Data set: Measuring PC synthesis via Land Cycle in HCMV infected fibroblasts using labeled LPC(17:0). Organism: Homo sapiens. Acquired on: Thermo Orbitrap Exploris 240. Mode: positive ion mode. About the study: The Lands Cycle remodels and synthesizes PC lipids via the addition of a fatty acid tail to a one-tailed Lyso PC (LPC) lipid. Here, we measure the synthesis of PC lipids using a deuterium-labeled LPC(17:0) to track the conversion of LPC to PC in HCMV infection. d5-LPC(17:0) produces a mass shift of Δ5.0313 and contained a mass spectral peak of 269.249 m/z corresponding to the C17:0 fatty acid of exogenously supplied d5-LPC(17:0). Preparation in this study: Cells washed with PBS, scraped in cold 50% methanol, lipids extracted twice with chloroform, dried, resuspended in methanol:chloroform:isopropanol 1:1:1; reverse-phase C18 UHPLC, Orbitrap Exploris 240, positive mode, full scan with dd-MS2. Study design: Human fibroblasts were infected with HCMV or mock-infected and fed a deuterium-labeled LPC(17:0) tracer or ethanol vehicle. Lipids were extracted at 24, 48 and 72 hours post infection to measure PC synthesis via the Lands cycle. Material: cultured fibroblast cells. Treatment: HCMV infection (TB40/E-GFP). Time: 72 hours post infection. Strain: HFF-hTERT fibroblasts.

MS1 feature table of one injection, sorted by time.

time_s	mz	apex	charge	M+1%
722	1008.8939	4.1e5	1	73
722	994.8783	3.1e5	1	79
722	929.7553	2.2e5	1	63
723	963.9097	7.4e5	1	61
723	942.8474	6.4e5	-	-
723	801.7301	1.5e5	-	-
723	1646.4468	1.5e5	1	150
723	976.9132	1.1e5	-	-
723	516.3318	8.5e4	-	-
723	493.2583	8.3e4	-	-
723	435.3216	7.6e4	-	-
724	209.1172	5.8e5	-	-
724	938.8970	4.1e5	-	-
724	675.5467	2.4e5	1	43
724	721.5885	2.4e5	1	32
724	717.6369	2.0e5	-	-
724	892.7432	1.8e5	-	-
724	1297.1614	1.8e5	-	-
724	696.6647	1.5e5	-	-
724	648.4616	9.0e4	-	-
724	702.3993	7.9e4	-	-
724	546.3595	6.4e4	-	-
724	724.6959	1.6e5	1	66
724	1505.3292	1.1e5	-	-
724	625.2360	8.7e4	-	-
724	725.3654	8.2e4	3	132
724	835.2371	6.5e4	-	-
725	883.7136	7.4e5	-	-
725	889.7940	3.1e5	1	63
725	888.7447	2.5e5	1	45
725	575.5031	1.4e5	-	-
725	973.7431	1.1e5	-	-
725	974.8160	1.0e5	-	-
725	942.7593	9.9e4	-	-
725	617.4661	7.6e4	-	-
725	780.6347	7.5e4	-	-
725	573.4400	6.9e4	-	-
725	906.2577	6.4e4	-	-
726	936.7998	5.6e5	1	59
726	921.7292	5.5e5	1	49
726	943.8508	4.1e5	-	-
726	528.4106	2.1e5	-	-
726	742.6490	2.1e5	1	65
726	928.8136	1.9e5	-	-
726	1020.8936	1.8e5	1	61
726	953.7213	1.1e5	-	-
726	941.7560	7.9e4	-	-
727	829.8003	4.6e5	1	50
727	913.8938	2.2e5	1	60
727	834.7561	1.1e5	-	-
727	979.8505	6.9e4	-	-
728	953.9162	5.2e5	1	29
728	884.7172	5.0e5	1	32
728	894.8484	4.8e5	1	69
728	866.8146	3.7e5	-	-
728	845.6979	2.7e5	1	46
728	935.7266	1.5e5	1	81
728	1713.4969	9.1e4	-	-
728	918.8101	6.6e4	-	-
728	371.3154	6.4e4	-	-
728	952.7178	9.5e4	-	-
728	507.3655	7.1e4	-	-
730	977.9254	6.7e5	1	61
730	930.8469	4.7e5	1	62
730	917.7551	2.4e5	1	76
730	1001.9253	1.2e5	1	64
730	794.7587	1.2e5	-	-
730	952.8221	8.0e4	-	-
730	415.2114	7.6e4	-	-
731	776.7270	7.1e5	1	46
731	996.8938	5.0e5	1	84
731	697.5886	5.0e5	1	40
731	925.8938	4.2e5	1	53
731	897.8624	2.3e5	1	59
731	909.7290	2.1e5	1	75
731	258.2701	9.7e4	-	-
731	410.3476	9.3e4	-	-
731	601.4859	7.8e4	-	-
731	762.7113	7.6e4	-	-
732	860.7709	7.3e5	1	72
732	692.6334	5.2e5	1	56
732	907.8512	3.5e5	-	-
732	680.6333	2.2e5	1	51
732	876.7449	1.6e5	1	65
732	854.8096	1.4e5	-	-
732	764.7270	1.3e5	1	50
732	564.5065	9.5e4	-	-
732	713.5626	7.3e4	-	-
733	685.5886	1.9e5	1	47
733	923.7263	1.9e5	1	79
733	563.5031	1.3e5	-	-
733	492.4260	8.6e4	-	-
733	642.6179	5.6e5	1	41
733	1480.3254	2.1e5	1	111
733	663.5472	1.9e5	1	57
733	1022.9095	1.4e5	-	-
733	712.6959	1.1e5	-	-
733	713.6993	8.0e4	-	-
734	726.7115	7.2e5	1	69
734	1272.1581	4.5e5	1	92
734	1008.8939	3.6e5	1	66
734	938.8154	3.6e5	1	85
734	1267.2029	1.6e5	1	93
734	930.7585	1.5e5	-	-
734	943.7709	1.1e5	-	-
734	684.6645	1.1e5	-	-
734	503.4133	6.7e4	-	-
734	994.8788	6.6e4	-	-
734	472.2174	6.5e4	-	-
735	718.6490	5.1e5	1	42
735	802.7423	2.3e5	1	53
735	723.6044	1.9e5	1	50
735	854.7963	1.4e5	-	-
736	1299.1767	1.5e5	-	-
736	484.2752	7.4e4	-	-
737	940.7176	1.3e5	-	-
737	279.0932	1.1e5	-	-
737	906.8105	8.8e4	1	66
737	825.7296	7.2e4	-	-
737	952.9131	4.5e5	-	-
737	902.7610	3.3e5	1	40
737	906.8336	3.1e5	-	-
737	724.6960	2.1e5	-	-
737	1506.3418	1.6e5	1	123
737	904.8672	1.4e5	-	-
737	1720.4659	1.4e5	1	104
737	578.5223	1.4e5	-	-
737	990.9287	1.4e5	-	-
737	966.7332	1.3e5	1	75
737	939.7136	1.2e5	-	-
737	955.7728	8.7e4	-	-
737	911.7901	8.2e4	-	-
737	1272.0338	7.9e4	-	-
737	442.2950	6.7e4	-	-
737	484.1553	6.4e4	-	-
738	710.6803	6.2e5	1	49
738	689.5626	6.2e5	1	50
738	1532.3571	6.0e5	1	115
738	950.8159	4.2e5	1	69
738	949.7426	2.5e5	1	67
738	1976.7957	2.2e5	-	-
738	820.7741	2.0e5	1	48
738	750.7113	1.9e5	1	61
738	695.6440	1.8e5	-	-
738	1035.9135	1.8e5	-	-
738	696.6475	1.4e5	-	-
738	1340.1633	1.3e5	-	-
738	1003.9410	1.3e5	-	-
738	1538.3905	1.3e5	-	-
738	682.6489	1.0e5	-	-
738	906.8626	9.8e4	1	61
738	589.5186	8.6e4	-	-
738	663.6109	8.6e4	-	-
738	601.4859	8.4e4	-	-
738	1537.3871	8.3e4	-	-
738	431.2428	6.9e4	-	-
738	720.4100	6.3e4	-	-
739	741.5759	2.4e5	-	-
739	1974.7889	1.4e5	-	-
739	660.3527	9.1e4	-	-
739	928.8433	6.5e4	-	-
739	932.8265	6.3e4	-	-
740	927.9096	5.0e5	1	72
740	1494.3416	3.2e5	1	92
740	565.5186	2.5e5	-	-
740	551.5031	1.5e5	-	-
740	913.8902	1.4e5	-	-
740	687.1995	1.3e5	-	-
740	1034.9095	1.2e5	-	-
740	1063.8649	1.2e5	1	76
740	341.2685	9.6e4	-	-
740	964.8316	8.2e4	-	-
740	399.3662	6.3e4	-	-
741	880.8308	5.8e5	-	-
741	859.7135	3.7e5	1	51
741	894.8486	1.6e5	-	-
741	706.6490	1.2e5	-	-
741	1559.3754	8.5e4	-	-
741	286.3014	7.9e4	-	-
742	931.7704	3.0e5	1	68
742	905.8705	9.6e4	-	-
742	489.4153	8.6e4	-	-
742	977.8349	8.1e4	-	-
742	947.7448	6.4e4	-	-
742	371.3155	6.2e4	-	-
742	1010.9097	5.8e5	1	85
742	603.5345	1.7e5	1	62
742	965.8350	9.5e4	-	-
742	573.4400	6.5e4	-	-
743	923.7449	7.0e5	1	61
743	808.7743	3.1e5	1	53
743	892.8673	2.0e5	1	59
743	744.6649	1.9e5	1	60
743	948.7488	9.3e4	-	-
743	749.6197	8.7e4	-	-
743	665.4600	7.5e4	-	-
743	882.7886	7.3e4	-	-
743	728.6666	7.2e4	-	-
744	890.7608	2.9e5	1	64
744	975.7585	1.4e5	1	64
